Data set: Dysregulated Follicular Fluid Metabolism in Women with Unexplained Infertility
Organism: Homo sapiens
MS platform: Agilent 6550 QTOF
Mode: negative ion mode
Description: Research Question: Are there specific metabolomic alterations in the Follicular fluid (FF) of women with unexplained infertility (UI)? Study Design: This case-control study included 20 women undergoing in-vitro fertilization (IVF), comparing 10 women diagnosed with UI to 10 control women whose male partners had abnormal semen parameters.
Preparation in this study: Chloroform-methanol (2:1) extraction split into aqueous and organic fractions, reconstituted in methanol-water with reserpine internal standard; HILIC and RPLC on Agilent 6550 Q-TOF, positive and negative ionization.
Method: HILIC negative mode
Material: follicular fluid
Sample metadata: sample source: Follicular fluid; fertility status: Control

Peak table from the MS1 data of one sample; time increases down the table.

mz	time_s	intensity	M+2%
709.0170	270	9.8e2	-
480.9654	274	1.2e3	-
703.0180	292	1.6e3	-
793.5275	292	1.4e3	-
827.5502	292	1.3e3	-
651.0048	292	1.2e3	-
593.0003	292	1.1e3	-
761.0188	294	1.6e3	-
896.0333	294	1.4e3	-
731.0137	294	1.4e3	-
663.0131	294	1.3e3	-
840.0308	294	1.3e3	-
932.0352	294	1.3e3	-
629.0045	294	1.3e3	-
862.0280	294	1.2e3	-
647.0148	294	1.2e3	-
928.0266	294	1.2e3	-
934.0369	294	1.2e3	-
728.0163	294	1.2e3	-
813.0160	297	1.6e3	-
729.0181	297	1.6e3	-
899.0350	297	1.6e3	-
723.0165	297	1.5e3	-
795.0120	297	1.5e3	-
751.0159	297	1.5e3	-
711.0207	297	1.4e3	-
625.0127	297	1.3e3	-
766.0283	297	1.3e3	-
986.0395	297	1.2e3	-
746.0239	297	1.2e3	-
845.0301	301	1.6e3	-
805.0244	301	1.6e3	-
843.0310	301	1.5e3	-
857.0271	301	1.5e3	-
735.0130	301	1.5e3	-
856.0351	301	1.4e3	-
836.0325	301	1.4e3	-
988.0393	301	1.4e3	-
834.0301	301	1.4e3	-
673.0101	301	1.4e3	-
655.0091	301	1.3e3	-
980.0379	301	1.3e3	-
922.0277	301	1.3e3	-
798.0322	301	1.2e3	-
627.0052	301	1.2e3	-
784.0321	301	1.2e3	-
924.0364	301	1.2e3	-
587.0071	301	1.1e3	-
852.0251	301	1.1e3	-
248.0369	301	1.1e3	-
577.0094	301	9.5e2	-
707.0185	302	1.6e3	-
839.0246	302	1.5e3	-
829.0190	302	1.5e3	104
769.6086	302	1.5e3	-
733.0178	302	1.5e3	-
715.0158	302	1.5e3	-
944.0372	302	1.4e3	-
782.0324	302	1.4e3	-
808.0310	302	1.4e3	-
623.0123	302	1.3e3	-
968.0366	302	1.2e3	-
992.0352	302	1.2e3	-
762.0255	302	1.2e3	-
870.0268	302	1.2e3	-
938.0414	302	1.2e3	-
926.0322	302	1.2e3	-
388.1242	302	1.1e3	-
621.0068	302	1.1e3	-
567.4529	302	1.1e3	-
666.0201	302	1.0e3	-
719.0206	303	1.6e3	-
771.0139	303	1.6e3	-
876.0361	303	1.5e3	-
747.0239	303	1.5e3	-
828.0333	303	1.4e3	-
802.0286	303	1.4e3	-
820.0231	303	1.4e3	-
657.0155	303	1.3e3	-
842.0331	303	1.3e3	-
954.0405	303	1.3e3	-
972.0404	303	1.3e3	-
742.0228	303	1.3e3	-
936.0437	303	1.2e3	-
778.0275	303	1.2e3	-
962.0375	303	1.2e3	-
557.0068	303	1.2e3	-
748.0237	303	1.2e3	-
970.0399	303	1.2e3	-
768.0265	303	1.2e3	-
765.5397	303	1.1e3	-
754.0207	303	1.1e3	-
559.0083	303	9.3e2	-
879.0335	306	1.6e3	-
749.0141	306	1.6e3	-
679.0155	306	1.4e3	-
691.0174	306	1.4e3	-
649.0104	306	1.3e3	-
659.5032	306	1.3e3	-
637.0136	306	1.3e3	-
